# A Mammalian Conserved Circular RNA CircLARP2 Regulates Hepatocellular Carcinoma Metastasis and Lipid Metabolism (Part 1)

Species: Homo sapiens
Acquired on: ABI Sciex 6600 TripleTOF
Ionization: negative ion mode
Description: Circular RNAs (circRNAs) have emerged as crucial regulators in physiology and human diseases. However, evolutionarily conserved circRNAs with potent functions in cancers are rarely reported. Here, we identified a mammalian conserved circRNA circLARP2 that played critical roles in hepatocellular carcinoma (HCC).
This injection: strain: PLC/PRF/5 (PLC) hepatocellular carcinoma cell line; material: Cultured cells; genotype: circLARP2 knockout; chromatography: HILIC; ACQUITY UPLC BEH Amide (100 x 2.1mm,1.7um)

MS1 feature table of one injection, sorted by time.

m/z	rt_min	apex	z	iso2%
368.8909	6.11	2.2e5	-	-
566.8383	6.11	1.1e5	-	-
1368.7676	6.13	1.1e5	-	-
300.9032	6.14	2.3e5	-	-
436.8791	6.14	1.7e5	-	-
644.8534	6.16	2.3e5	-	-
550.8664	6.16	2.2e5	-	-
556.8835	6.16	1.6e5	-	-
294.8863	6.16	1.6e5	-	-
618.8536	6.16	1.4e5	-	-
280.9393	6.16	9.9e4	-	-
638.8364	6.16	9.5e4	-	-
446.9073	6.18	1.0e6	1	-
514.8947	6.18	5.9e5	1	-
508.8777	6.18	5.3e5	-	-
452.9244	6.18	4.7e5	1	-
294.9543	6.18	3.8e5	1	-
582.8824	6.18	3.8e5	-	-
414.8909	6.18	3.4e5	-	-
420.9081	6.18	2.9e5	-	-
520.9115	6.18	2.7e5	-	-
482.8790	6.18	2.6e5	-	-
488.8963	6.18	2.1e5	-	-
232.9153	6.18	2.0e5	-	-
570.8487	6.18	1.5e5	-	-
262.9380	6.18	1.4e5	-	-
396.8926	6.18	1.4e5	-	-
346.9033	6.18	1.3e5	-	-
311.2027	6.18	1.3e5	-	-
317.9523	6.18	1.3e5	-	-
676.4583	6.18	1.2e5	-	-
468.8985	6.18	1.2e5	-	-
492.9003	6.18	1.1e5	-	-
656.8878	6.18	1.0e5	-	-
440.8902	6.20	7.2e5	1	-
1326.7578	6.20	5.4e5	1	29
230.9563	6.20	4.5e5	-	-
278.9156	6.20	4.1e5	-	-
218.9826	6.20	2.6e5	-	-
332.9230	6.20	2.2e5	-	-
650.8702	6.20	2.2e5	-	-
243.9475	6.20	1.8e5	-	-
400.9105	6.20	1.6e5	-	-
530.8687	6.20	1.6e5	-	-
388.8753	6.20	1.2e5	-	-
282.9369	6.20	1.1e5	-	-
398.9134	6.20	1.1e5	-	-
433.8734	6.20	1.1e5	-	-
484.8849	6.20	1.1e5	-	-
507.8777	6.20	1.0e5	-	-
592.8388	6.20	1.0e5	-	-
502.8609	6.20	1.0e5	-	-
322.9151	6.20	1.0e5	-	-
286.9706	6.20	1.0e5	-	-
1394.7456	6.20	1.0e5	1	-
306.9385	6.20	9.4e4	-	-
325.1853	6.22	3.5e5	-	-
336.3284	6.22	3.2e5	1	-
339.2010	6.22	2.3e5	1	-
204.9568	6.22	2.2e5	-	-
255.2337	6.22	1.8e5	-	-
424.9125	6.22	1.8e5	-	-
399.3240	6.22	1.8e5	1	-
284.9326	6.22	1.6e5	-	-
377.2741	6.22	1.6e5	-	-
718.8587	6.22	1.3e5	-	-
297.1538	6.22	1.3e5	-	-
434.8733	6.22	1.2e5	-	-
268.9551	6.22	1.1e5	-	-
416.8966	6.22	1.0e5	-	-
308.9078	6.22	9.8e4	-	-
288.9539	6.22	9.4e4	-	-
384.9366	6.23	8.4e5	1	-
203.0602	6.23	6.6e5	1	-
288.9374	6.23	5.9e5	1	17
226.9664	6.23	5.3e5	1	9
576.8655	6.23	3.5e5	-	-
249.9787	6.23	2.9e5	-	-
258.9169	6.23	2.8e5	-	-
362.9422	6.23	2.5e5	-	-
225.8976	6.23	2.2e5	-	-
352.9205	6.23	2.1e5	-	-
439.8896	6.23	2.0e5	-	-
303.9145	6.23	2.0e5	-	-
365.8857	6.23	1.6e5	-	-
217.1125	6.23	1.5e5	-	-
588.8998	6.23	1.5e5	-	-
311.9355	6.23	1.4e5	-	-
536.3741	6.23	1.4e5	-	-
224.9389	6.23	1.4e5	-	-
207.9312	6.23	1.4e5	-	-
233.9311	6.23	1.3e5	-	-
712.8415	6.23	1.3e5	-	-
260.9169	6.23	1.2e5	-	-
536.8862	6.23	1.2e5	-	-
598.8564	6.23	1.1e5	-	-
322.9052	6.23	1.0e5	-	-
343.9961	6.23	1.0e5	-	-
246.9371	6.23	9.8e4	-	-
210.9498	6.23	9.7e4	-	-
372.3050	6.25	9.7e5	1	32
265.1487	6.25	8.4e5	1	-
256.9558	6.25	6.8e5	-	-
311.1697	6.25	4.3e5	1	-
933.4935	6.25	3.2e5	1	-
285.9095	6.25	2.9e5	-	-
293.1767	6.25	2.7e5	1	-
254.9178	6.25	2.6e5	-	-
371.9022	6.25	2.6e5	-	-
264.9352	6.25	2.2e5	-	-
254.9267	6.25	2.0e5	-	-
766.5268	6.25	1.8e5	1	-
305.9183	6.25	1.7e5	-	-
356.9247	6.25	1.7e5	-	-
239.9035	6.25	1.6e5	-	-
328.9049	6.25	1.4e5	-	-
677.4231	6.25	1.4e5	-	-
759.4929	6.25	1.3e5	-	-
524.8511	6.25	1.3e5	-	-
256.9963	6.25	1.2e5	-	-
362.8749	6.25	1.2e5	-	-
562.3896	6.25	1.1e5	-	-
1001.4800	6.25	1.0e5	-	-
221.1551	6.25	9.2e4	-	-
691.5058	6.27	5.7e5	1	-
617.1864	6.27	4.3e5	1	-
631.4841	6.27	1.4e5	-	-
351.0135	6.27	1.2e5	-	-
691.1918	6.27	1.1e5	-	-
747.1452	6.27	1.0e5	-	-
226.9183	6.27	1.0e5	-	-
336.9429	6.27	1.0e5	-	-
633.1602	6.27	9.8e4	-	-
419.2404	6.29	9.3e5	1	-
481.2112	6.29	7.8e5	1	-
549.1987	6.29	5.8e5	1	-
487.2284	6.29	5.2e5	1	-
474.1938	6.29	4.3e5	1	-
555.2155	6.29	3.9e5	-	-
329.2709	6.29	3.5e5	1	-
445.2402	6.29	3.0e5	-	-
543.1818	6.29	2.7e5	1	-
397.2458	6.29	2.2e5	-	-
611.1701	6.29	2.1e5	-	-
623.2031	6.29	1.8e5	-	-
685.1744	6.29	1.8e5	-	-
679.1574	6.29	1.8e5	-	-
753.1616	6.29	1.5e5	-	-
429.1954	6.29	1.4e5	-	-
465.2334	6.29	1.2e5	-	-
495.2234	6.29	1.0e5	-	-
565.1723	6.29	9.5e4	-	-
589.5197	6.31	1.0e6	1	-
657.5075	6.31	5.0e5	1	-
651.4906	6.31	4.1e5	1	-
341.2240	6.31	3.7e5	-	-
474.3638	6.31	3.7e5	1	-
719.4782	6.31	3.6e5	1	14
725.4948	6.31	3.0e5	1	-
787.4657	6.31	3.0e5	1	-
793.4828	6.31	2.6e5	-	-
401.0792	6.31	1.6e5	-	-
403.1944	6.31	1.5e5	-	-
923.4418	6.31	1.3e5	-	-
393.2414	6.31	1.2e5	-	-
861.4712	6.31	1.2e5	-	-
610.1691	6.31	1.1e5	-	-
471.1824	6.31	1.0e5	-	-
343.2211	6.31	9.4e4	-	-
895.7745	6.32	2.7e5	1	-
855.4534	6.32	2.4e5	1	-
963.7628	6.32	2.0e5	1	-
368.2429	6.32	1.9e5	-	-
957.7444	6.32	1.8e5	1	-
849.4385	6.32	1.5e5	-	-
1093.7193	6.32	1.2e5	1	-
781.4485	6.32	1.1e5	-	-
469.2238	6.32	9.8e4	-	-
249.9646	6.32	9.8e4	-	-
917.4254	6.32	9.4e4	-	-
383.1907	6.34	4.3e5	1	-
231.9320	6.34	3.8e5	-	-
889.7568	6.34	1.8e5	1	-
238.9323	6.34	1.7e5	-	-
712.4608	6.34	1.4e5	-	-
647.4788	6.34	1.3e5	-	-
1025.7322	6.34	1.2e5	1	-
791.4901	6.36	3.8e5	-	-
1123.6778	6.36	1.1e5	1	-
1352.7739	6.43	4.4e5	1	35
309.2810	6.47	1.4e5	-	-
1420.7618	6.47	9.7e4	1	-
792.4940	6.49	2.3e5	1	14
694.4693	6.50	2.0e5	1	-
717.5219	6.54	7.5e5	1	9
785.5092	6.56	1.6e5	1	-
657.5002	6.56	1.5e5	1	-
618.8541	6.56	1.0e5	-	-
482.8792	6.58	1.4e5	-	-
442.8959	6.58	1.1e5	-	-
